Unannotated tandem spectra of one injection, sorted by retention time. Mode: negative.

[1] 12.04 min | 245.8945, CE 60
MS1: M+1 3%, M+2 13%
picco 61.987 int. 100
picco 91.920 int. 2

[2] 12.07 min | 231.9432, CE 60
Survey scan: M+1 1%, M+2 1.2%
picco 61.987 int. 100

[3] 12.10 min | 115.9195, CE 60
picco 99.924 int. 100
picco 115.919 int. 11
picco 100.925 int. 8

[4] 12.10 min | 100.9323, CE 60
picco 99.924 int. 100
picco 100.960 int. 9
picco 100.925 int. 8
picco 100.932 int. 6

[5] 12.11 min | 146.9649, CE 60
picco 61.987 int. 100

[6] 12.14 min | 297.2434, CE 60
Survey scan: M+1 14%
picco 92.343 int. 100
picco 61.987 int. 39
picco 102.553 int. 24
picco 92.685 int. 23
picco 175.590 int. 22
picco 71.986 int. 22
picco 122.314 int. 21
picco 53.883 int. 21

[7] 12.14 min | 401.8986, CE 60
picco 61.987 int. 100

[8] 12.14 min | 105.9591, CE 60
picco 105.959 int. 100
picco 65.013 int. 3
picco 71.983 int. 1
picco 104.115 int. 1
picco 91.904 int. 1

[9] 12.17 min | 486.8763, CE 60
picco 146.965 int. 100
picco 169.074 int. 94
picco 130.587 int. 94
picco 475.409 int. 91
picco 86.792 int. 86
picco 105.502 int. 84
picco 129.309 int. 76

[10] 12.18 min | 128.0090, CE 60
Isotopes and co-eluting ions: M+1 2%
picco 92.342 int. 100
picco 91.616 int. 14
picco 52.328 int. 11

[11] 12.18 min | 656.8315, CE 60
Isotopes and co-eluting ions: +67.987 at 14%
picco 278.906 int. 100
picco 176.650 int. 91
picco 157.004 int. 89

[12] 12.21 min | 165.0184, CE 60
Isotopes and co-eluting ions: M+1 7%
picco 66.008 int. 100
picco 89.924 int. 16
picco 100.063 int. 9
picco 75.899 int. 7

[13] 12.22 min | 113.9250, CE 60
picco 97.930 int. 100
picco 113.925 int. 22

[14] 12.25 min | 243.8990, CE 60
picco 61.987 int. 100

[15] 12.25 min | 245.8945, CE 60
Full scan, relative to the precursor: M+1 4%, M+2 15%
picco 61.987 int. 100

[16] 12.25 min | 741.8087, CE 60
picco 521.166 int. 100
picco 111.501 int. 85
picco 161.382 int. 83
picco 173.565 int. 77
picco 135.688 int. 73
picco 113.407 int. 69
picco 157.340 int. 69
picco 162.598 int. 67

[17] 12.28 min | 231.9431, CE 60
picco 61.987 int. 100

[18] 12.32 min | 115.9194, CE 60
picco 99.924 int. 100
picco 115.919 int. 13
picco 100.924 int. 7

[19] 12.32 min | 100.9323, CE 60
picco 99.924 int. 100
picco 100.925 int. 8
picco 100.960 int. 7
picco 100.932 int. 7

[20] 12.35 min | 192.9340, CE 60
picco 65.997 int. 100
picco 99.924 int. 82
picco 65.013 int. 21
picco 110.042 int. 17
picco 120.927 int. 16
picco 90.009 int. 15

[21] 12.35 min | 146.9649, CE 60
picco 61.987 int. 100

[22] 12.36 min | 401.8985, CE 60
picco 61.987 int. 100

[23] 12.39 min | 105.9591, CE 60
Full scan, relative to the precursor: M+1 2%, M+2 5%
picco 105.959 int. 100
picco 65.013 int. 2
picco 64.005 int. 1
picco 81.245 int. 1
picco 92.397 int. 1
picco 76.622 int. 1
picco 80.661 int. 1
picco 55.405 int. 1

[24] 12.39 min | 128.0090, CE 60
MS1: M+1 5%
picco 92.342 int. 100
picco 108.591 int. 70
picco 99.925 int. 69
picco 97.775 int. 55
picco 109.305 int. 54
picco 90.132 int. 54
picco 108.896 int. 52
picco 100.755 int. 50
picco 50.211 int. 41

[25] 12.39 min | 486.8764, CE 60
picco 92.344 int. 100
picco 235.929 int. 30
picco 137.972 int. 28
picco 130.344 int. 26
picco 112.472 int. 24
picco 72.748 int. 24

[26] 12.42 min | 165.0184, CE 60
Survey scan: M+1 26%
picco 66.008 int. 100
picco 89.924 int. 14
picco 64.019 int. 6
picco 72.987 int. 5

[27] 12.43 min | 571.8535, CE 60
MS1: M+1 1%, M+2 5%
picco 92.342 int. 100
picco 146.030 int. 25
picco 529.449 int. 21
picco 154.331 int. 21
picco 461.602 int. 20
picco 146.216 int. 19
picco 83.817 int. 19
picco 92.032 int. 19
picco 109.169 int. 17

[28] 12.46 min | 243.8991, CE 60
picco 61.987 int. 100
picco 89.924 int. 3

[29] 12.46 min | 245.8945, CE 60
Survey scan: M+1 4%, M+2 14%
picco 61.987 int. 100
picco 121.918 int. 2
picco 63.991 int. 2

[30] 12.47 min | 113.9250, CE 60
picco 97.930 int. 100
picco 113.925 int. 24

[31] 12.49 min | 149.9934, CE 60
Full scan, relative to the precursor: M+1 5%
picco 118.899 int. 100
picco 65.997 int. 99
picco 64.862 int. 98
picco 121.840 int. 94
picco 65.688 int. 93
picco 101.142 int. 91
picco 87.786 int. 89
picco 105.298 int. 85
picco 50.131 int. 81
picco 97.542 int. 80

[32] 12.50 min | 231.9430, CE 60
picco 61.987 int. 100

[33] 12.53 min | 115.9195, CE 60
picco 99.924 int. 100
picco 115.919 int. 12
picco 100.925 int. 8

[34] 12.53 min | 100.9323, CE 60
picco 99.924 int. 100
picco 100.925 int. 9
picco 100.932 int. 8
picco 100.960 int. 8

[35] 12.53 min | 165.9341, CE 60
picco 66.008 int. 100
picco 129.917 int. 7
picco 56.929 int. 6
picco 61.987 int. 5

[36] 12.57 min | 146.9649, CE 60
picco 61.987 int. 100

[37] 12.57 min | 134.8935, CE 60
picco 99.924 int. 100
picco 134.894 int. 52
picco 100.925 int. 13
picco 116.920 int. 2

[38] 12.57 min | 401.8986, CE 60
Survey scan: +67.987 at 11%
picco 61.987 int. 100

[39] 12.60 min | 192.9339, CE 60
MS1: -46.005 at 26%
picco 99.924 int. 100
picco 65.997 int. 85
picco 92.340 int. 34
picco 92.345 int. 29
picco 106.689 int. 21
picco 120.166 int. 19
picco 99.489 int. 18
picco 65.598 int. 17
picco 78.735 int. 16
picco 57.763 int. 16

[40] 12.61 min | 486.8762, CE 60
picco 336.246 int. 100
picco 362.840 int. 92
picco 314.249 int. 88
picco 214.895 int. 82
picco 88.076 int. 77
picco 99.110 int. 75

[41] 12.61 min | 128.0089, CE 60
picco 99.924 int. 100
picco 80.621 int. 49
picco 73.431 int. 43
picco 55.801 int. 38
picco 86.071 int. 38
picco 52.864 int. 30

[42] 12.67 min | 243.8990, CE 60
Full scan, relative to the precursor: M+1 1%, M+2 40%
picco 61.987 int. 100
picco 89.924 int. 2

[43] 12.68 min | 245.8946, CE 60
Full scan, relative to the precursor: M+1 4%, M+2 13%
picco 61.987 int. 100
picco 91.920 int. 3
picco 121.918 int. 2

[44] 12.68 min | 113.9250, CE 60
picco 97.930 int. 100
picco 113.925 int. 24

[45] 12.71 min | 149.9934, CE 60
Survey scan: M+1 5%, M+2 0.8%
picco 63.991 int. 100
picco 118.898 int. 96
picco 66.969 int. 58
picco 52.078 int. 48
picco 54.038 int. 47

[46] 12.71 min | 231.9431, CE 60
picco 61.987 int. 100

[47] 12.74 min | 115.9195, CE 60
picco 99.924 int. 100
picco 115.919 int. 13
picco 100.925 int. 8

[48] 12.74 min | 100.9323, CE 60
picco 99.924 int. 100
picco 100.960 int. 15
picco 100.925 int. 8
picco 100.932 int. 8

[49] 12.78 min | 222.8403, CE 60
picco 99.924 int. 100
picco 100.924 int. 8
picco 61.987 int. 4
picco 188.041 int. 3
picco 199.850 int. 3
picco 115.129 int. 3

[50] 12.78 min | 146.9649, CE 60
picco 61.987 int. 100

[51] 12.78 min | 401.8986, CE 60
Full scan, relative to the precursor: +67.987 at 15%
picco 61.987 int. 100
picco 92.341 int. 4

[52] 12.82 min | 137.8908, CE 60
picco 99.924 int. 100
picco 100.924 int. 48
picco 93.033 int. 32
picco 101.922 int. 22
picco 137.891 int. 14
picco 53.080 int. 4

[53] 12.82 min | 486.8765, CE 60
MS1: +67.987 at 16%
picco 139.361 int. 100
picco 96.442 int. 98
picco 79.574 int. 91
picco 70.904 int. 90

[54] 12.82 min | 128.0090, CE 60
picco 99.924 int. 100
picco 104.912 int. 26
picco 100.194 int. 23
picco 89.456 int. 21
picco 108.535 int. 20
picco 51.536 int. 17

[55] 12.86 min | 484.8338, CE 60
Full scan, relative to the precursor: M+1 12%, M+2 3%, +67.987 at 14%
picco 115.919 int. 100
picco 96.959 int. 73
picco 100.932 int. 44
picco 482.086 int. 14
picco 79.956 int. 13
picco 149.177 int. 11

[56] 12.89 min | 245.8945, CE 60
picco 61.987 int. 100
picco 99.924 int. 21
picco 115.919 int. 5
picco 100.925 int. 5
picco 67.099 int. 4

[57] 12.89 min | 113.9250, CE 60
picco 97.930 int. 100
picco 113.925 int. 22

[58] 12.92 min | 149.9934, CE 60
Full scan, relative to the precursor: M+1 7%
picco 92.341 int. 100
picco 118.898 int. 44
picco 92.346 int. 32
picco 111.178 int. 29
picco 87.083 int. 29
picco 121.865 int. 28
picco 82.375 int. 28
picco 125.216 int. 27
picco 54.768 int. 21

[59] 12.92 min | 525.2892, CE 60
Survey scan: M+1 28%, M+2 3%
picco 79.956 int. 100
picco 149.060 int. 28
picco 121.065 int. 8
picco 226.160 int. 6
picco 275.082 int. 6
picco 391.924 int. 6
picco 291.061 int. 5
picco 453.812 int. 5

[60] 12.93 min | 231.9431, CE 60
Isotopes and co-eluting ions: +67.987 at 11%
picco 61.987 int. 100
picco 116.919 int. 7
picco 99.924 int. 3
picco 101.933 int. 3

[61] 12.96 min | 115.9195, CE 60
picco 99.924 int. 100
picco 115.919 int. 12
picco 100.924 int. 7

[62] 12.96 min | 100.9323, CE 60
picco 100.932 int. 100
picco 83.929 int. 7

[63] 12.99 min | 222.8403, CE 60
picco 99.924 int. 100
picco 100.925 int. 10
picco 199.851 int. 4
picco 121.051 int. 3
picco 61.987 int. 3
picco 93.033 int. 2
picco 99.104 int. 2

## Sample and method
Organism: Rattus norvegicus
Acquired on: Thermo Q Exactive Orbitrap
Preparation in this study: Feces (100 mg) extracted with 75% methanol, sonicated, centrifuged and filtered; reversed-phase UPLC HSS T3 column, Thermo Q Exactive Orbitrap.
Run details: material: feces; health: healthy control; treatment: normal saline (control); sample source: normal saline; duration: 2 weeks
Data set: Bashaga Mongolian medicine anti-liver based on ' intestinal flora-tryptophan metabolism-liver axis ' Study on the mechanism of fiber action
